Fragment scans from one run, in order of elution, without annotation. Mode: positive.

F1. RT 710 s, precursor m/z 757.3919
61.064=3
61.967=3
80.917=3
89.969=3
113.870=4
177.089=7
184.073=5
195.003=18
201.123=27
207.099=4
212.252=4
283.151=4
337.159=49
349.158=7
351.174=5
361.244=6
367.170=15
369.185=6
381.068=3
381.186=36
383.202=6
399.196=4
401.241=7
413.213=18
420.788=3
443.223=25
455.489=4
622.301=14
628.280=4
659.136=4
680.811=4
695.355=39
696.353=6
697.371=17
727.380=16
757.392=100

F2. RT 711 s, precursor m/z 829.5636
84.081=4
165.103=3
183.113=6
201.123=100
202.127=4
219.134=25
283.129=4
301.139=6
401.240=40
402.244=3
411.322=46
412.325=4
419.250=43
420.253=5
611.436=4

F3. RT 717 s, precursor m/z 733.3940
59.049=5
177.088=76
207.099=84
253.140=16
269.135=22
283.151=100
284.155=5
301.162=4
329.192=13

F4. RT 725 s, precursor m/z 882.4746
93.080=5
137.848=6
165.102=8
168.996=5
255.042=7
313.085=12
319.100=5
338.113=7
339.065=5
348.319=6
357.968=7
419.137=6
424.154=20
437.123=6
437.150=27
438.131=23
454.150=37
455.157=10
472.162=65
475.444=9
554.165=26
565.318=18
582.343=91
636.353=28
664.349=98
665.353=19
682.357=10
782.458=33
809.732=8
882.476=100

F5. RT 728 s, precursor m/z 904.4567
74.102=4
89.968=3
117.041=4
138.065=5
138.073=4
220.036=7
330.869=6
364.374=4
439.342=8
477.143=7
551.092=5
582.872=4
590.767=4
626.990=4
704.846=5
776.478=5
804.442=28
862.026=5
892.193=5
904.457=100

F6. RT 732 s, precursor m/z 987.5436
177.088=61
207.099=66
239.125=4
269.136=21
283.151=100
301.162=8
329.193=4

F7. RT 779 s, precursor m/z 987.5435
177.088=83
207.099=88
208.102=4
237.109=4
239.125=5
253.141=11
269.135=20
283.151=100
284.155=4
301.161=4
329.194=4
377.214=4
597.319=4

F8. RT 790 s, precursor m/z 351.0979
50.055=10
51.020=12
129.114=12
174.956=14
282.278=16
310.234=100
311.160=19
333.240=18
342.322=13
348.884=12

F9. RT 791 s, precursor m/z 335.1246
117.858=2
184.091=3
236.266=3
247.934=2
335.125=100

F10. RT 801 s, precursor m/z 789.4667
272.841=4
398.242=22
414.215=100
414.238=13
415.220=17
455.460=3
530.270=3
569.387=3
781.550=3

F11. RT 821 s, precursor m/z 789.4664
398.241=21
399.245=4
414.215=100
415.218=10

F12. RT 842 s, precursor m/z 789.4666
113.866=3
138.073=3
192.845=4
398.242=17
403.815=3
414.215=100
415.219=12
618.096=3

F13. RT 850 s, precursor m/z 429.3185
343.221=1
388.140=1
429.319=100

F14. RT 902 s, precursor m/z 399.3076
199.073=2
399.307=100

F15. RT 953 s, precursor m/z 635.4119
50.900=2
89.060=3
133.086=3
143.928=2
165.051=2
181.965=2
271.037=2
289.321=2
349.107=2
411.807=2
455.488=3
473.271=2
473.947=2
474.078=2
474.196=3
626.994=2
635.413=100

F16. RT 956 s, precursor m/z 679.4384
61.889=3
61.914=3
61.992=3
78.869=3
89.060=4
89.971=4
91.041=3
98.983=3
314.705=4
419.965=4
422.848=4
679.438=100

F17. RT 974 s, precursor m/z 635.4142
60.940=1
76.037=1
89.060=2
109.031=1
113.866=2
191.935=1
217.063=2
263.859=2
359.050=2
549.267=2
571.809=2
631.224=2
635.413=100

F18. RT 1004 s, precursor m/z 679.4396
60.941=3
79.055=3
209.817=3
267.290=4
357.362=4
357.386=4
461.522=4
463.176=4
502.162=4
673.227=4
679.438=100

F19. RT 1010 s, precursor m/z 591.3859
71.935=2
78.059=1
78.082=2
89.060=3
179.966=1
180.800=2
210.995=2
218.887=2
293.688=2
349.977=2
463.177=2
475.237=2
495.268=2
591.387=100

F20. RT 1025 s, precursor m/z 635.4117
57.070=3
63.022=3
79.955=2
89.970=3
113.869=3
150.859=3
251.968=3
321.240=3
396.070=3
530.426=3
635.413=100

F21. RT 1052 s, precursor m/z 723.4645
60.056=10
89.060=7
97.130=5
113.869=7
141.911=6
168.181=7
174.041=6
184.220=6
229.001=6
393.738=7
444.295=7
447.462=7
455.483=14
463.247=7
587.004=7
723.463=100

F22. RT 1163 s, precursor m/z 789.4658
80.044=4
86.961=4
89.060=5
89.968=7
96.941=6
97.891=5
113.866=7
138.143=6
139.945=6
192.940=5
238.230=6
281.809=6
398.243=18
414.215=100
415.218=10
455.483=7
476.445=7
531.431=7
607.281=7
692.887=6

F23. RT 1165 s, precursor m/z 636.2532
72.875=1
89.060=1
90.977=3
110.971=1
146.001=1
158.964=5
159.967=1
168.958=1
208.075=1
226.951=11
227.955=4
228.956=1
249.122=1
277.024=1
289.116=1
321.051=2
328.842=1
337.045=6
363.928=1
364.059=1
365.104=2
394.127=1
399.117=1
409.972=1
418.103=1
445.358=1
455.479=1
536.154=4
601.373=1
636.253=100

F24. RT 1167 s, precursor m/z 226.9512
54.975=3
62.975=4
86.096=21
89.969=7
90.977=100
113.866=5
139.896=5
143.959=10
145.955=4
158.964=6
161.970=8
181.134=4
182.154=9
184.980=6
185.071=6
185.115=29
185.128=20
186.091=5
186.119=5
186.185=29
190.190=5
199.180=6
204.841=4
209.128=37
209.165=27
210.074=5
210.132=6

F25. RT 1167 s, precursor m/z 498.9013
58.998=7
65.037=6
85.114=7
89.971=10
126.105=8
158.964=15
167.980=35
199.825=8
226.952=9
240.207=8
347.765=9
437.204=100
438.207=38
455.486=15

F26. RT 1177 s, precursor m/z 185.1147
60.958=15
70.065=2
84.960=25
86.096=1
89.967=1
101.984=14
102.954=13
102.970=11
103.955=9
118.967=2
119.971=1
119.995=2
120.965=30
121.966=8
125.986=16
126.055=1
130.961=5
137.971=2
139.087=2
140.107=1
140.143=1
141.984=2
142.983=2
143.919=1
143.981=34
143.997=8
144.066=1
144.138=8
144.982=9
157.096=1
162.993=14
185.115=100

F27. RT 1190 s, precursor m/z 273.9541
169.017=5
187.028=6
191.941=6
204.933=6
205.075=25
209.913=5
209.951=12
210.951=15
214.917=30
223.085=7
232.928=46
232.965=9
233.069=100
250.939=17
251.080=12
255.944=5

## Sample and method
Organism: Micromonospora chokoriensis
Acquired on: Q Exactive
Run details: method: Q Exactive; extract: Bligh and Dyer extraction, lower layer, methanol reconstituted; medium: A1 agar
Study: Micromonospora DesFerrioxamines
Accession: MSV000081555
